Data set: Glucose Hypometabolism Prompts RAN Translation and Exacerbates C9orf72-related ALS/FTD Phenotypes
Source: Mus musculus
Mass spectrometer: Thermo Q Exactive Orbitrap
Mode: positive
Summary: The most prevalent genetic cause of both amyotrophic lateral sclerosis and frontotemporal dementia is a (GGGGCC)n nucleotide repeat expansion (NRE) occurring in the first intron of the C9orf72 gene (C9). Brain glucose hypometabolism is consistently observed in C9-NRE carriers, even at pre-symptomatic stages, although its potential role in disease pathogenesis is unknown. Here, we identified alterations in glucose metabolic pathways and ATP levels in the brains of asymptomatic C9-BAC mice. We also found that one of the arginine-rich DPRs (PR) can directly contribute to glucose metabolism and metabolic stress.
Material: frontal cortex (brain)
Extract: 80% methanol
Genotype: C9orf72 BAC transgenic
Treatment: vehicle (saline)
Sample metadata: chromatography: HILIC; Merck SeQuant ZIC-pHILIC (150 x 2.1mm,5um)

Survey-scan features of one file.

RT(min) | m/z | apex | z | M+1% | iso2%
8.87 | 227.069 | 3.6e4 | - | - | -
8.87 | 240.065 | 2.8e4 | - | - | -
8.87 | 295.128 | 2.7e4 | - | - | -
8.89 | 184.108 | 1.0e5 | - | - | -
8.89 | 223.058 | 8.8e4 | - | - | -
8.89 | 244.057 | 6.8e4 | - | - | -
8.89 | 164.143 | 5.2e4 | - | - | -
8.89 | 145.069 | 3.0e4 | - | - | -
8.89 | 87.093 | 2.3e4 | - | - | -
8.89 | 126.074 | 2.3e4 | - | - | -
8.91 | 107.049 | 4.9e4 | - | - | -
8.91 | 224.064 | 4.1e4 | - | - | -
8.91 | 135.055 | 3.4e4 | - | - | -
8.91 | 85.084 | 3.0e4 | - | - | -
8.91 | 300.154 | 2.8e4 | - | - | -
8.91 | 247.096 | 2.8e4 | - | - | -
8.93 | 157.097 | 5.3e4 | - | - | -
8.93 | 141.102 | 4.4e4 | - | - | -
8.93 | 140.037 | 4.3e4 | - | - | -
8.93 | 180.068 | 4.2e4 | - | - | -
8.93 | 431.249 | 3.2e4 | - | - | -
8.93 | 140.081 | 2.8e4 | - | - | -
8.93 | 216.160 | 2.6e4 | - | - | -
8.93 | 288.166 | 2.6e4 | - | - | -
8.93 | 75.100 | 2.4e4 | - | - | -
8.95 | 224.112 | 2.3e5 | - | - | -
8.95 | 207.123 | 1.2e5 | - | - | -
8.95 | 154.026 | 1.2e5 | - | - | -
8.95 | 108.068 | 5.1e4 | - | - | -
8.95 | 99.055 | 4.5e4 | - | - | -
8.95 | 170.099 | 4.3e4 | - | - | -
8.95 | 112.039 | 3.8e4 | - | - | -
8.95 | 334.973 | 3.6e4 | - | - | -
8.95 | 246.974 | 3.4e4 | - | - | -
8.95 | 312.991 | 3.4e4 | - | - | -
8.95 | 291.009 | 3.0e4 | - | - | -
8.95 | 121.039 | 2.9e4 | - | - | -
8.95 | 374.105 | 2.8e4 | - | - | -
8.95 | 170.081 | 2.4e4 | - | - | -
8.97 | 95.060 | 4.5e5 | - | - | -
8.97 | 84.081 | 4.5e5 | - | - | -
8.97 | 113.000 | 2.5e5 | - | - | -
8.97 | 231.000 | 2.2e5 | - | - | -
8.97 | 100.075 | 1.8e5 | - | - | -
8.97 | 209.018 | 1.8e5 | - | - | -
8.97 | 184.071 | 1.0e5 | - | - | -
8.97 | 352.123 | 8.3e4 | - | - | -
8.97 | 96.044 | 7.1e4 | - | - | -
8.97 | 87.044 | 5.1e4 | - | - | -
8.97 | 227.113 | 4.6e4 | - | - | -
8.97 | 178.107 | 4.0e4 | - | - | -
8.97 | 453.121 | 3.3e4 | - | - | -
8.97 | 179.994 | 2.8e4 | - | - | -
8.97 | 286.995 | 2.8e4 | - | - | -
8.97 | 162.008 | 2.6e4 | - | - | -
8.97 | 204.063 | 2.3e4 | - | - | -
8.99 | 171.089 | 6.9e4 | - | - | -
8.99 | 113.107 | 4.2e4 | - | - | -
8.99 | 114.055 | 3.8e4 | - | - | -
8.99 | 125.107 | 3.6e4 | - | - | -
8.99 | 135.121 | 3.5e4 | - | - | -
8.99 | 138.066 | 2.6e4 | - | - | -
9.02 | 204.123 | 9.6e4 | - | - | -
9.02 | 180.101 | 7.1e4 | - | - | -
9.02 | 122.060 | 6.1e4 | - | - | -
9.02 | 117.102 | 5.1e4 | - | - | -
9.02 | 118.082 | 4.1e4 | - | - | -
9.02 | 188.128 | 3.9e4 | - | - | -
9.02 | 125.090 | 3.0e4 | - | - | -
9.02 | 179.048 | 2.8e4 | - | - | -
9.02 | 130.122 | 2.8e4 | - | - | -
9.02 | 127.061 | 2.7e4 | - | - | -
9.04 | 197.089 | 3.4e5 | 1 | 7 | -
9.04 | 111.055 | 1.4e5 | - | - | -
9.04 | 213.123 | 1.1e5 | - | - | -
9.04 | 294.144 | 1.1e5 | - | - | -
9.04 | 277.088 | 1.0e5 | - | - | -
9.04 | 112.075 | 8.8e4 | - | - | -
9.04 | 230.113 | 5.9e4 | - | - | -
9.04 | 129.102 | 5.2e4 | - | - | -
9.04 | 123.091 | 5.2e4 | - | - | -
9.04 | 206.027 | 5.0e4 | - | - | -
9.04 | 271.074 | 4.8e4 | - | - | -
9.04 | 117.066 | 4.2e4 | - | - | -
9.04 | 146.018 | 3.8e4 | - | - | -
9.04 | 153.066 | 3.5e4 | - | - | -
9.04 | 121.064 | 3.1e4 | - | - | -
9.04 | 158.165 | 3.0e4 | - | - | -
9.04 | 176.104 | 2.6e4 | - | - | -
9.04 | 230.230 | 2.3e4 | - | - | -
9.06 | 177.086 | 1.2e5 | - | - | -
9.06 | 213.063 | 4.7e4 | - | - | -
9.06 | 113.090 | 2.9e4 | - | - | -
9.06 | 161.071 | 2.5e4 | - | - | -
9.08 | 218.113 | 1.7e5 | - | - | -
9.08 | 103.086 | 1.4e5 | - | - | -
9.08 | 340.197 | 8.9e4 | - | - | -
9.08 | 166.097 | 8.9e4 | - | - | -
9.10 | 406.131 | 1.1e5 | - | - | -
9.10 | 174.112 | 3.7e4 | - | - | -
9.10 | 144.076 | 2.8e4 | - | - | -
9.10 | 200.102 | 2.5e4 | - | - | -
9.12 | 268.103 | 4.0e5 | 1 | 10 | -
9.12 | 205.068 | 3.2e5 | 1 | 7 | -
9.12 | 90.091 | 1.7e5 | - | - | -
9.12 | 176.139 | 9.0e4 | - | - | -
9.12 | 280.138 | 5.7e4 | - | - | -
9.12 | 188.139 | 5.6e4 | - | - | -
9.12 | 231.133 | 4.6e4 | - | - | -
9.12 | 384.149 | 3.5e4 | - | - | -
9.12 | 186.943 | 3.5e4 | - | - | -
9.12 | 441.154 | 3.3e4 | - | - | -
9.12 | 92.070 | 2.8e4 | - | - | -
9.12 | 277.121 | 2.5e4 | - | - | -
9.12 | 281.053 | 2.3e4 | - | - | -
9.14 | 284.133 | 2.3e5 | 1 | 11 | -
9.14 | 170.969 | 1.9e5 | - | - | -
9.14 | 160.071 | 7.8e4 | - | - | -
9.14 | 235.128 | 5.4e4 | - | - | -
9.14 | 228.232 | 4.3e4 | - | - | -
9.14 | 241.129 | 3.1e4 | - | - | -
9.14 | 216.080 | 3.1e4 | - | - | -
9.14 | 466.918 | 2.3e4 | - | - | -
9.14 | 309.041 | 2.3e4 | - | - | -
9.16 | 174.033 | 2.2e5 | - | - | -
9.16 | 211.996 | 6.2e4 | - | - | -
9.16 | 150.055 | 5.7e4 | - | - | -
9.16 | 176.083 | 5.4e4 | - | - | -
9.16 | 194.048 | 4.0e4 | - | - | -
9.16 | 216.134 | 3.8e4 | - | - | -
9.16 | 281.112 | 3.4e4 | - | - | -
9.16 | 119.060 | 2.7e4 | - | - | -
9.16 | 164.081 | 2.3e4 | - | - | -
9.18 | 147.076 | 2.7e5 | - | - | -
9.18 | 128.070 | 1.0e5 | - | - | -
9.18 | 596.215 | 8.8e4 | 1 | 28 | -
9.18 | 248.169 | 7.5e4 | - | - | -
9.18 | 188.091 | 4.8e4 | - | - | -
9.18 | 88.112 | 4.5e4 | - | - | -
9.18 | 313.150 | 3.8e4 | - | - | -
9.18 | 189.123 | 3.2e4 | - | - | -
9.21 | 146.980 | 4.1e5 | 1 | 6 | -
9.21 | 194.102 | 3.1e5 | 1 | 7 | -
9.21 | 140.070 | 2.6e5 | 1 | 8 | -
9.21 | 74.060 | 1.4e5 | - | - | -
9.21 | 204.097 | 6.2e4 | - | - | -
9.21 | 185.114 | 6.2e4 | - | - | -
9.21 | 191.102 | 5.0e4 | - | - | -
9.21 | 431.140 | 4.7e4 | - | - | -
9.21 | 160.096 | 4.5e4 | - | - | -
9.21 | 94.065 | 3.1e4 | - | - | -
9.21 | 260.123 | 2.9e4 | - | - | -
9.21 | 191.164 | 2.7e4 | - | - | -
9.21 | 163.139 | 2.7e4 | - | - | -
9.23 | 74.096 | 4.3e5 | - | - | -
9.23 | 245.074 | 1.3e5 | - | - | -
9.23 | 158.081 | 1.1e5 | - | - | -
9.23 | 232.129 | 6.1e4 | - | - | -
9.23 | 248.123 | 6.0e4 | - | - | -
9.23 | 407.110 | 5.5e4 | - | - | -
9.23 | 165.113 | 5.0e4 | - | - | -
9.23 | 144.138 | 5.0e4 | - | - | -
9.23 | 112.112 | 4.5e4 | - | - | -
9.23 | 79.990 | 3.7e4 | - | - | -
9.23 | 161.117 | 3.4e4 | - | - | -
9.23 | 158.044 | 3.2e4 | - | - | -
9.23 | 137.107 | 2.9e4 | - | - | -
9.23 | 282.082 | 2.9e4 | - | - | -
9.23 | 226.079 | 2.5e4 | - | - | -
9.23 | 204.142 | 2.5e4 | - | - | -
9.23 | 173.128 | 2.4e4 | - | - | -
9.25 | 290.159 | 1.7e5 | - | - | -
9.25 | 233.914 | 7.9e4 | - | - | -
9.25 | 127.086 | 7.6e4 | - | - | -
9.25 | 131.081 | 5.9e4 | - | - | -
9.25 | 204.109 | 4.2e4 | - | - | -
9.25 | 144.927 | 4.1e4 | - | - | -
9.25 | 302.159 | 3.6e4 | - | - | -
9.25 | 181.097 | 3.0e4 | - | - | -
9.25 | 163.125 | 3.0e4 | - | - | -
9.25 | 187.180 | 2.4e4 | - | - | -
9.25 | 100.039 | 2.4e4 | - | - | -
9.27 | 197.053 | 2.7e5 | - | - | -
9.27 | 175.071 | 1.5e5 | - | - | -
9.27 | 322.909 | 5.2e4 | - | - | -
9.27 | 148.060 | 3.9e4 | - | - | -
9.27 | 127.099 | 2.7e4 | - | - | -
9.27 | 392.286 | 2.3e4 | - | - | -
9.29 | 112.087 | 3.8e5 | - | - | -
9.29 | 88.075 | 3.0e5 | - | - | -
9.29 | 128.953 | 1.6e5 | - | - | -
9.29 | 263.159 | 1.3e5 | - | - | -
9.29 | 109.076 | 1.2e5 | - | - | -
9.29 | 169.097 | 5.5e4 | - | - | -
9.29 | 106.089 | 5.1e4 | - | - | -
9.29 | 147.112 | 4.9e4 | - | - | -
9.29 | 233.063 | 4.9e4 | - | - | -
9.29 | 228.097 | 4.5e4 | - | - | -
9.29 | 142.086 | 4.1e4 | - | - | -
9.29 | 223.092 | 3.1e4 | - | - | -
